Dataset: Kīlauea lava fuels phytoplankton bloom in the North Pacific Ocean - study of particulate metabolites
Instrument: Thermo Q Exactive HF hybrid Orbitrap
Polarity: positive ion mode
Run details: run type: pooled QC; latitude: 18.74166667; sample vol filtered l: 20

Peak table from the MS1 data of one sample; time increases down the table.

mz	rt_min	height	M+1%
273.9547	2.84	5.8e4	-
291.1056	2.84	3.4e4	-
245.9154	2.87	5.3e4	-
111.5221	2.88	6.0e4	-
200.9911	2.88	4.3e4	-
169.1223	2.91	1.3e5	-
213.2830	2.91	4.5e4	-
214.9005	2.91	4.2e4	-
208.5750	2.91	3.5e4	-
329.1344	2.91	6.5e4	-
402.2336	2.92	5.6e4	-
91.0280	2.92	1.1e5	-
214.0639	2.92	6.4e4	-
141.9835	2.93	7.9e4	-
189.0596	2.93	3.4e4	-
113.0170	2.93	3.4e4	-
172.9962	2.94	3.7e4	-
99.0141	2.97	1.2e5	-
345.1445	2.97	4.2e4	-
163.1329	2.98	1.2e5	-
250.0476	2.98	3.6e4	-
157.0860	2.98	9.6e4	-
200.9908	2.99	5.3e4	-
233.9667	2.99	5.8e4	-
148.5225	3.00	4.4e4	-
99.0141	3.01	1.1e5	-
185.1172	3.01	5.6e4	-
325.1759	3.01	2.2e5	17
157.0859	3.02	9.1e4	-
200.9909	3.03	4.6e4	-
103.0323	3.03	3.6e4	-
333.1558	3.04	4.1e4	-
151.0910	3.05	7.3e4	-
111.5221	3.06	4.0e4	-
200.9903	3.06	4.3e4	-
199.0965	3.06	3.8e4	-
151.0914	3.07	1.0e5	-
99.0141	3.07	8.5e4	-
196.0907	3.08	5.3e5	19
150.0852	3.08	4.7e5	-
178.0801	3.08	4.4e4	-
218.0726	3.09	9.4e4	-
197.0940	3.09	5.0e4	-
241.1484	3.09	3.9e4	-
150.0142	3.10	2.9e5	-
185.1172	3.10	5.9e4	-
108.5179	3.11	3.9e4	-
141.9835	3.11	8.2e4	-
263.9259	3.15	6.2e4	-
214.9005	3.15	4.1e4	-
222.0986	3.16	6.7e4	-
214.0640	3.16	5.0e4	-
141.9835	3.17	8.0e4	-
200.9909	3.18	4.2e4	-
99.5316	3.19	3.8e5	-
111.5222	3.20	4.6e4	-
439.1016	3.20	4.4e4	-
129.0542	3.21	3.5e4	-
214.0639	3.23	4.4e4	-
271.9165	3.24	7.1e4	-
207.9854	3.24	4.9e4	-
99.0141	3.24	9.6e4	-
211.0964	3.25	5.1e4	-
316.2232	3.25	3.8e4	-
157.0860	3.26	9.5e4	-
174.9766	3.26	3.4e4	-
214.1150	3.28	5.0e4	-
141.9835	3.29	8.2e4	-
111.0206	3.29	5.1e5	-
334.1398	3.30	4.7e4	-
141.9835	3.32	7.2e4	-
222.5792	3.32	4.6e4	-
216.0944	3.36	1.1e5	-
111.5220	3.36	3.7e4	-
141.9835	3.36	7.7e4	-
99.0141	3.38	8.6e4	-
111.5220	3.39	4.9e4	-
172.9962	3.39	3.7e4	-
167.0703	3.41	3.7e4	-
118.1229	3.41	9.5e4	-
185.1172	3.41	5.2e4	-
214.1154	3.41	4.7e4	-
111.5221	3.43	4.7e4	-
99.0141	3.44	9.1e4	-
216.0954	3.44	1.2e5	-
214.0638	3.46	3.9e4	-
245.0955	3.48	7.4e4	-
416.2279	3.48	4.4e4	-
111.5221	3.48	4.6e4	-
213.2830	3.48	3.4e4	-
141.9834	3.49	7.6e4	-
103.0376	3.49	3.8e4	-
99.0141	3.52	8.5e4	-
111.5220	3.54	5.5e4	-
255.9442	3.55	1.2e5	-
297.1269	3.55	3.5e4	-
418.5527	3.55	4.7e4	-
111.5221	3.57	4.8e4	-
163.0390	3.58	7.1e4	-
251.1853	3.59	4.1e4	-
99.0141	3.59	8.3e4	-
172.9961	3.60	3.4e4	-
157.0860	3.62	8.8e4	-
111.5218	3.63	4.0e4	-
432.2806	3.63	6.5e5	20
415.2539	3.64	5.4e4	-
214.0640	3.64	3.5e4	-
111.5219	3.67	5.1e4	-
111.0206	3.68	6.0e5	-
99.0141	3.68	9.1e4	-
273.1155	3.68	3.4e4	-
247.1666	3.68	3.5e4	-
206.0449	3.69	8.5e4	-
111.5220	3.71	5.0e4	-
126.0055	3.72	3.4e4	-
446.2599	3.72	6.8e4	-
111.5220	3.73	5.8e4	-
262.1649	3.74	8.6e4	-
329.0397	3.74	3.4e4	-
217.1070	3.74	4.6e5	12
239.0890	3.74	9.2e4	-
214.0638	3.74	4.7e4	-
234.1336	3.75	1.3e5	-
173.0809	3.75	1.1e5	-
433.0296	3.75	8.9e4	-
199.0965	3.76	3.5e4	-
279.1703	3.77	9.4e4	-
111.5219	3.77	4.8e4	-
99.0141	3.78	8.6e4	-
111.0206	3.79	5.9e5	-
111.5220	3.79	5.8e4	-
192.1383	3.79	4.0e4	-
149.0234	3.80	6.1e5	-
200.9912	3.80	5.7e4	-
111.5380	3.80	3.6e4	-
288.9191	3.81	4.0e4	-
111.0205	3.82	6.2e5	-
460.2389	3.82	3.4e4	-
172.9962	3.85	4.3e4	-
98.0969	3.86	3.8e4	-
156.9906	3.87	3.0e5	-
222.5793	3.87	3.5e4	-
176.9523	3.87	3.4e4	-
321.1268	3.87	4.2e4	-
111.0206	3.88	6.0e5	-
236.1129	3.89	9.9e4	-
157.0860	3.89	8.1e4	-
151.0915	3.89	7.6e4	-
159.0652	3.89	5.4e4	-
119.0858	3.89	4.4e4	-
183.0781	3.90	6.7e4	-
329.1496	3.90	5.7e4	-
217.1910	3.91	3.5e4	-
172.1332	3.92	2.0e5	-
172.9944	3.92	3.4e4	-
120.0238	3.92	8.3e5	-
148.0726	3.92	4.7e4	-
233.1860	3.93	2.4e5	15
142.1227	3.93	2.4e5	-
124.1123	3.93	1.2e5	-
152.0165	3.93	3.8e4	-
170.1175	3.93	5.7e5	9
210.1101	3.93	9.1e4	-
188.1281	3.94	4.3e5	10
146.0600	3.94	5.1e4	-
111.0206	3.97	6.2e5	-
156.9906	3.97	2.5e5	-
111.5221	3.97	6.1e4	-
227.1480	3.98	6.3e4	-
99.0140	3.98	6.1e4	-
172.9958	3.98	3.9e4	-
120.0238	3.98	8.5e5	-
141.9835	4.00	8.7e4	-
162.0549	4.00	5.0e4	-
99.0141	4.00	7.2e4	-
222.5789	4.01	3.8e4	-
99.0141	4.05	8.1e4	-
457.2407	4.05	6.5e4	-
111.5222	4.05	7.0e4	-
119.0857	4.05	4.1e4	-
156.9907	4.06	2.7e5	-
621.3243	4.06	3.5e4	-
111.0206	4.07	6.4e5	-
329.1496	4.08	4.9e4	-
99.0141	4.09	7.4e4	-
260.9538	4.11	3.7e4	-
198.0010	4.13	4.8e4	-
476.3069	4.15	5.3e5	24
459.2801	4.15	3.6e4	-
279.1703	4.16	2.1e5	19
222.5782	4.16	4.9e4	-
99.0141	4.17	6.6e4	-
111.5380	4.18	4.1e4	-
120.0238	4.18	8.0e5	-
111.0206	4.19	6.7e5	-
99.0141	4.19	8.1e4	-
156.9907	4.21	2.7e5	-
100.0333	4.21	3.6e4	-
320.7233	4.21	5.1e4	-
123.0454	4.21	4.5e4	-
490.2861	4.22	6.1e4	-
111.0206	4.23	5.8e5	-
188.5634	4.23	1.5e5	-
349.2235	4.24	1.5e5	22
104.5324	4.24	3.4e4	-
156.9906	4.25	2.4e5	-
111.5411	4.26	2.1e5	-
382.1498	4.26	1.9e5	-
252.0802	4.26	1.9e5	17
405.1351	4.26	1.8e5	17
231.5669	4.26	6.9e4	-
467.1059	4.26	8.6e4	-
382.1562	4.26	4.4e4	-
222.5763	4.27	5.2e4	-
111.0206	4.29	6.7e5	-
156.9906	4.30	2.6e5	-
504.2653	4.31	3.7e4	-
157.0860	4.32	7.6e4	-
119.0858	4.32	3.8e4	-
339.1915	4.33	6.8e4	-
99.0141	4.36	7.3e4	-
172.9961	4.37	3.7e4	-
156.9906	4.39	2.9e5	-
123.0458	4.39	5.0e4	-
111.5222	4.40	7.0e4	-
119.0857	4.40	3.7e4	-
496.2222	4.42	5.1e4	-
121.9664	4.43	3.0e5	-
123.9645	4.43	1.2e5	-
99.0141	4.47	5.3e4	-
176.9916	4.48	5.8e4	-
172.9961	4.49	3.6e4	-
280.1755	4.49	3.5e4	-
190.9931	4.49	3.4e4	-
156.9907	4.50	3.1e5	-
111.0206	4.51	7.6e5	-
520.3333	4.51	3.1e5	26
188.5634	4.51	1.6e5	-
222.5781	4.51	5.1e4	-
288.1817	4.52	3.5e4	-
278.0271	4.52	2.5e5	14
216.0964	4.52	1.4e5	-
232.1196	4.52	4.5e4	-
315.0954	4.52	4.2e4	-
209.0768	4.52	3.9e4	-
187.1264	4.52	3.8e4	-
174.1278	4.52	3.7e4	-
339.0687	4.53	2.9e5	18
196.5497	4.53	6.0e4	-
274.0896	4.53	4.2e4	-
190.0582	4.53	3.9e4	-
228.2322	4.53	3.9e4	-
250.0509	4.53	3.5e4	-
262.0496	4.53	3.5e4	-
111.5379	4.53	3.5e4	-
119.0857	4.54	3.6e4	-
111.9847	4.54	1.6e5	-
99.0141	4.54	6.1e4	-
156.9907	4.55	2.8e5	-
135.1016	4.56	4.4e4	-
101.0795	4.56	3.7e4	-
534.3124	4.58	5.1e4	-
156.9907	4.59	3.0e5	-
99.0141	4.59	7.3e4	-
119.0857	4.59	3.4e4	-
213.1486	4.60	3.8e4	-
141.9835	4.60	1.0e5	-
222.5768	4.60	5.9e4	-
268.8813	4.60	3.5e4	-
381.1375	4.62	7.0e4	-
185.1171	4.62	4.6e4	-
111.5379	4.62	4.5e4	-
214.0639	4.62	4.1e4	-
479.2503	4.62	5.3e4	-
159.0062	4.63	6.8e4	-
214.1152	4.63	5.0e4	-
172.9959	4.64	4.3e4	-
174.9946	4.65	1.4e5	-
119.0858	4.65	3.7e4	-
329.0145	4.65	3.4e4	-
160.0304	4.66	6.8e4	-
127.9669	4.66	4.7e4	-
99.0140	4.68	5.9e4	-
111.0206	4.69	7.9e5	-
111.5380	4.69	4.2e4	-
290.9636	4.70	3.8e4	-
753.3302	4.71	4.1e4	-
111.0206	4.71	7.2e5	-
329.0397	4.71	3.4e4	-
156.9906	4.72	2.9e5	-
162.9982	4.72	5.2e4	-
111.5377	4.72	3.4e4	-
448.2065	4.74	3.8e4	-
130.1592	4.74	3.6e4	-
168.1230	4.74	3.7e4	-
99.0141	4.75	6.6e4	-
326.8399	4.75	3.9e4	-
197.1173	4.76	8.0e4	-
123.0458	4.77	6.2e4	-
307.9108	4.77	3.6e4	-
564.3594	4.78	1.7e5	26
111.5380	4.78	3.7e4	-
116.1437	4.79	7.2e4	-
156.9906	4.80	3.4e5	-
185.1171	4.80	4.4e4	-
230.0846	4.80	3.4e4	-
166.0801	4.81	8.3e4	-
111.0206	4.81	8.3e5	-
111.5411	4.82	2.6e5	-
123.0458	4.82	6.1e4	-
99.0141	4.82	5.9e4	-
99.0141	4.86	6.5e4	-
170.9804	4.86	3.5e4	-
578.3385	4.86	4.0e4	-
172.9956	4.87	3.6e4	-
111.5379	4.87	4.1e4	-
102.0426	4.88	3.8e4	-
209.0767	4.88	3.8e4	-
295.1782	4.88	4.8e4	-
156.9906	4.89	3.0e5	-
635.3562	4.89	3.5e4	-
112.5196	4.90	3.9e4	-
103.9559	4.90	2.4e5	-
111.0208	4.91	6.9e5	-
185.1172	4.92	3.8e4	-
134.0902	4.92	3.0e5	-
111.0205	4.93	7.9e5	-
156.9906	4.93	3.5e5	-
212.1645	4.93	6.6e4	-
302.1070	4.95	4.3e4	-
380.0047	4.95	4.4e4	-
171.5679	4.96	8.9e5	12
296.0522	4.96	2.1e5	-
317.0745	4.96	1.9e5	-
292.0920	4.96	1.1e5	-
333.1187	4.96	1.0e5	-
390.0334	4.96	8.1e4	-
198.1286	4.96	7.8e4	-
266.0612	4.96	7.3e4	-
123.0458	4.96	7.0e4	-
132.0778	4.96	6.4e4	-
310.1027	4.96	6.1e4	-
226.1598	4.96	6.0e4	-
318.0342	4.96	5.6e4	-
237.0825	4.96	4.6e4	-
159.0408	4.96	4.3e4	-
123.0967	4.96	4.3e4	-
380.0248	4.96	3.6e4	-
151.0547	4.96	9.2e5	16
306.0810	4.96	6.0e5	14
265.0545	4.96	4.5e5	12
301.1021	4.96	2.7e5	-
160.0599	4.96	1.7e5	-
342.1287	4.96	1.4e5	-
440.1704	4.96	1.1e5	32
281.0268	4.96	7.2e4	-
171.0648	4.96	6.5e4	-
283.0650	4.96	5.6e4	-
300.0958	4.96	4.8e4	-
483.0963	4.96	4.1e4	-
133.0840	4.97	8.3e5	10
172.0693	4.97	1.1e5	-
122.0889	4.97	1.1e5	-
277.0557	4.97	8.9e4	-
298.0492	4.97	7.3e4	-
328.0629	4.97	5.8e4	-
203.0839	4.97	5.6e4	-
99.0140	4.97	5.5e4	-
399.1437	4.97	5.2e4	-
163.5791	4.97	5.0e4	-
179.5541	4.97	4.0e4	-
291.0857	4.97	3.7e4	-
180.0958	4.97	7.6e5	-
151.0915	4.97	2.1e5	12
307.0836	4.97	7.4e4	-
150.5516	4.97	6.1e4	-
358.0429	4.97	5.8e4	-
222.5766	4.97	5.7e4	-
111.5379	4.97	3.8e4	-
250.0509	4.97	3.4e4	-
151.5563	4.98	1.2e5	-
264.0481	4.98	4.0e4	-
305.0746	4.98	3.7e4	-
111.5379	4.99	3.8e4	-
119.0857	5.00	3.6e4	-
313.1546	5.01	1.2e5	-
172.9962	5.01	4.1e4	-
608.3854	5.02	8.7e4	-
392.2876	5.02	4.1e4	-
99.0141	5.03	6.0e4	-
111.5379	5.03	3.6e4	-
368.1606	5.05	6.6e4	-
534.3088	5.06	7.4e4	55
183.9449	5.07	4.3e4	-
188.5634	5.07	1.5e5	-
156.9906	5.08	3.5e5	-
200.9913	5.08	7.7e4	-
158.0964	5.08	3.4e4	-
123.0458	5.09	7.4e4	-
111.5379	5.12	4.3e4	-
